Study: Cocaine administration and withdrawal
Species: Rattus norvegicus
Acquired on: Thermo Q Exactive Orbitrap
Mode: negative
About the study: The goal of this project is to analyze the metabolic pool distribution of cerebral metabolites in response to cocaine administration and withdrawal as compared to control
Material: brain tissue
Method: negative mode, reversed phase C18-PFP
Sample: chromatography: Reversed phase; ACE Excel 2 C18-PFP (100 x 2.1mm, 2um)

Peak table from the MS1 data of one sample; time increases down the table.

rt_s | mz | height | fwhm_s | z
33 | 233.0 | 8.9e4 | 2 | 1
35 | 259.0 | 2.5e5 | 2 | 1
35 | 356.9 | 2.0e5 | 2 | 1
35 | 147.0 | 1.6e5 | 3 | -
35 | 343.0 | 7.1e4 | 2 | -
35 | 560.0 | 4.5e4 | 2 | -
35 | 97.0 | 7.8e5 | 2 | 1
35 | 145.0 | 6.1e5 | 2 | -
35 | 171.0 | 5.3e5 | 2 | 1
35 | 268.9 | 3.7e5 | 2 | 1
35 | 292.9 | 3.1e5 | 2 | -
35 | 397.9 | 2.8e5 | 2 | -
35 | 101.0 | 2.6e5 | 2 | -
35 | 366.8 | 2.1e5 | 2 | -
35 | 399.0 | 1.3e5 | 2 | -
35 | 117.0 | 1.3e5 | 2 | 1
35 | 454.7 | 9.3e4 | 2 | -
35 | 471.9 | 9.2e4 | 2 | 1
35 | 390.7 | 7.6e4 | 2 | -
35 | 177.0 | 5.8e4 | 2 | -
35 | 131.0 | 4.7e4 | 2 | -
36 | 300.1 | 4.4e5 | 2 | 1
36 | 174.0 | 1.2e5 | 2 | -
36 | 495.8 | 1.1e5 | 3 | 1
36 | 430.9 | 8.1e4 | 3 | -
36 | 531.6 | 7.2e4 | 2 | -
36 | 87.0 | 4.7e4 | 3 | -
36 | 175.0 | 4.4e4 | 2 | -
36 | 238.0 | 1.9e5 | 2 | 1
36 | 280.0 | 9.1e4 | 2 | -
36 | 188.0 | 6.1e4 | 2 | -
36 | 616.7 | 5.1e4 | 2 | 1
36 | 113.1 | 4.9e4 | 3 | 1
36 | 659.8 | 4.8e4 | 2 | 1
36 | 898.8 | 4.7e4 | 1 | 1
36 | 757.8 | 4.4e4 | 2 | 1
36 | 475.8 | 4.3e4 | 2 | -
36 | 714.7 | 3.9e4 | 2 | -
36 | 574.8 | 3.9e4 | 2 | -
36 | 140.0 | 4.7e5 | 2 | 1
36 | 258.0 | 3.9e5 | 2 | -
36 | 565.1 | 1.1e5 | 2 | 1
36 | 281.1 | 1.1e5 | 2 | -
36 | 102.1 | 9.6e4 | 2 | -
36 | 157.0 | 8.7e4 | 2 | -
36 | 421.0 | 8.6e4 | 2 | -
36 | 561.9 | 8.3e4 | 2 | -
36 | 604.9 | 8.1e4 | 2 | -
36 | 518.9 | 6.4e4 | 4 | 1
36 | 132.1 | 5.4e4 | 2 | -
36 | 440.9 | 4.8e4 | 3 | -
36 | 241.2 | 4.8e4 | 2 | -
36 | 701.9 | 4.3e4 | 3 | -
36 | 800.8 | 3.9e4 | 2 | -
37 | 333.1 | 2.3e6 | 2 | 1
37 | 146.0 | 1.2e6 | 2 | -
37 | 244.0 | 6.6e5 | 2 | -
37 | 469.9 | 1.9e5 | 2 | 1
37 | 323.1 | 1.4e5 | 2 | -
37 | 464.0 | 1.0e5 | 2 | -
37 | 427.0 | 8.5e4 | 2 | 1
37 | 787.8 | 6.3e4 | 3 | 1
37 | 744.8 | 6.2e4 | 2 | 1
37 | 652.9 | 5.9e4 | 2 | -
37 | 656.6 | 5.3e4 | 2 | -
37 | 287.0 | 5.1e4 | 2 | -
37 | 128.1 | 4.9e4 | 2 | -
37 | 506.0 | 4.8e4 | 2 | -
37 | 154.1 | 4.6e4 | 2 | -
37 | 793.9 | 4.5e4 | 2 | -
37 | 666.8 | 4.1e4 | 2 | -
37 | 581.8 | 4.1e4 | 4 | -
37 | 971.1 | 4.0e4 | 2 | 1
37 | 195.0 | 1.7e6 | 2 | 1
37 | 218.0 | 2.4e5 | 2 | -
37 | 329.0 | 1.1e5 | 2 | -
37 | 390.9 | 8.6e4 | 2 | -
37 | 220.1 | 7.0e4 | 2 | -
37 | 358.9 | 6.0e4 | 2 | -
37 | 548.0 | 5.6e4 | 2 | -
37 | 836.0 | 4.6e4 | 2 | -
37 | 604.5 | 4.5e4 | 2 | -
37 | 542.0 | 4.2e4 | 3 | -
38 | 165.1 | 2.6e5 | 2 | -
38 | 135.0 | 1.5e5 | 2 | -
38 | 302.4 | 7.7e4 | 2 | -
38 | 606.1 | 1.9e5 | 2 | 1
38 | 628.1 | 5.6e4 | 3 | -
38 | 245.0 | 1.4e5 | 3 | 1
38 | 236.1 | 8.8e4 | 2 | -
38 | 229.0 | 4.9e4 | 4 | -
38 | 271.1 | 3.9e4 | 2 | -
39 | 124.0 | 5.1e5 | 3 | -
39 | 131.1 | 6.6e4 | 4 | -
39 | 335.9 | 6.4e4 | 2 | -
39 | 183.0 | 5.8e4 | 2 | -
39 | 361.0 | 4.6e4 | 4 | -
39 | 314.0 | 4.4e4 | 2 | -
39 | 389.0 | 3.9e4 | 3 | 1
39 | 292.0 | 3.9e4 | 2 | -
39 | 214.1 | 1.1e6 | 2 | 1
39 | 145.0 | 7.9e5 | 2 | -
39 | 401.0 | 1.1e5 | 3 | 1
39 | 104.0 | 9.7e4 | 3 | -
39 | 88.0 | 8.7e4 | 2 | -
39 | 282.9 | 5.5e4 | 2 | -
39 | 252.0 | 5.0e4 | 2 | -
39 | 311.1 | 4.5e4 | 2 | -
39 | 957.7 | 4.4e4 | 1 | 1
39 | 811.9 | 4.1e4 | 4 | -
39 | 284.1 | 4.1e4 | 3 | -
39 | 383.0 | 3.9e4 | 3 | 1
40 | 118.0 | 2.9e5 | 3 | -
40 | 332.1 | 1.5e5 | 3 | -
40 | 318.0 | 1.5e5 | 3 | 1
40 | 298.0 | 1.2e5 | 2 | 1
40 | 305.1 | 8.1e4 | 3 | 1
40 | 260.9 | 5.9e4 | 4 | 1
40 | 286.0 | 5.8e4 | 2 | -
40 | 304.1 | 5.4e4 | 3 | -
40 | 331.2 | 4.0e4 | 3 | -
40 | 179.0 | 2.0e6 | 2 | 1
40 | 325.0 | 2.8e5 | 2 | 1
40 | 117.0 | 9.7e4 | 4 | -
40 | 393.9 | 9.5e4 | 3 | -
40 | 404.0 | 9.1e4 | 2 | 1
40 | 435.9 | 7.1e4 | 2 | 1
40 | 184.1 | 7.1e4 | 2 | -
40 | 388.1 | 6.0e4 | 3 | -
40 | 93.1 | 5.1e4 | 2 | -
40 | 149.1 | 4.6e4 | 2 | -
40 | 442.1 | 4.6e4 | 3 | -
40 | 130.0 | 4.4e4 | 2 | -
40 | 201.0 | 4.3e4 | 4 | -
40 | 268.0 | 3.9e4 | 4 | -
40 | 186.1 | 6.7e5 | 2 | 1
40 | 366.0 | 4.4e5 | 2 | 1
40 | 358.9 | 3.9e5 | 2 | 1
40 | 89.0 | 3.5e5 | 2 | 1
40 | 119.0 | 2.5e5 | 2 | 1
40 | 185.1 | 2.2e5 | 2 | -
40 | 161.0 | 1.8e5 | 5 | -
40 | 365.2 | 1.6e5 | 2 | -
40 | 101.0 | 1.6e5 | 3 | -
40 | 113.0 | 1.6e5 | 2 | -
40 | 143.0 | 9.1e4 | 3 | -
40 | 397.0 | 8.2e4 | 2 | -
40 | 381.0 | 8.1e4 | 2 | -
40 | 263.0 | 6.3e4 | 3 | -
40 | 372.1 | 5.6e4 | 2 | -
40 | 402.9 | 5.3e4 | 2 | -
40 | 105.1 | 4.6e4 | 3 | -
41 | 164.0 | 3.0e5 | 2 | 1
41 | 344.0 | 2.5e5 | 2 | 1
41 | 351.1 | 1.6e5 | 2 | 1
41 | 87.0 | 1.4e5 | 2 | -
41 | 278.9 | 6.9e4 | 3 | -
41 | 128.0 | 4.5e5 | 2 | -
41 | 308.0 | 1.8e5 | 2 | -
41 | 315.1 | 1.1e5 | 2 | 1
41 | 376.1 | 9.8e4 | 2 | -
41 | 384.9 | 8.1e4 | 2 | 1
41 | 347.0 | 7.1e4 | 2 | -
41 | 354.0 | 5.6e4 | 2 | -
42 | 378.9 | 6.3e4 | 2 | -
42 | 349.2 | 5.4e4 | 1 | -
42 | 562.9 | 4.6e4 | 1 | -
42 | 251.1 | 4.5e4 | 2 | -
42 | 189.1 | 4.3e4 | 2 | -
42 | 395.0 | 3.8e4 | 4 | -
42 | 357.0 | 2.5e5 | 2 | 1
42 | 373.0 | 1.9e5 | 2 | 1
42 | 173.1 | 1.8e5 | 5 | 1
42 | 708.2 | 8.6e4 | 2 | -
42 | 524.5 | 7.7e4 | 2 | -
42 | 714.8 | 7.3e4 | 2 | 1
42 | 692.5 | 5.6e4 | 2 | -
42 | 502.4 | 4.7e4 | 2 | -
42 | 167.0 | 5.2e6 | 2 | 1
42 | 335.0 | 1.2e6 | 2 | 1
42 | 547.0 | 4.8e4 | 2 | -
42 | 888.8 | 4.1e4 | 3 | -
43 | 91.0 | 2.4e6 | 2 | 1
43 | 154.1 | 4.9e5 | 4 | 1
43 | 135.0 | 2.2e5 | 2 | 1
43 | 183.1 | 4.1e4 | 2 | -
43 | 509.0 | 3.3e5 | 2 | 1
43 | 496.1 | 1.7e5 | 2 | 1
44 | 341.0 | 3.7e5 | 3 | 1
44 | 682.9 | 1.5e5 | 2 | 1
44 | 515.1 | 9.6e4 | 3 | 1
44 | 114.0 | 4.7e5 | 3 | 1
44 | 375.0 | 4.7e4 | 2 | -
44 | 844.9 | 4.6e4 | 3 | 1
45 | 166.0 | 1.7e5 | 2 | -
45 | 158.1 | 4.5e4 | 2 | -
45 | 316.1 | 4.8e4 | 4 | -
47 | 408.0 | 5.3e4 | 2 | 1
47 | 253.1 | 1.3e6 | 3 | 1
47 | 507.0 | 1.6e5 | 2 | 1
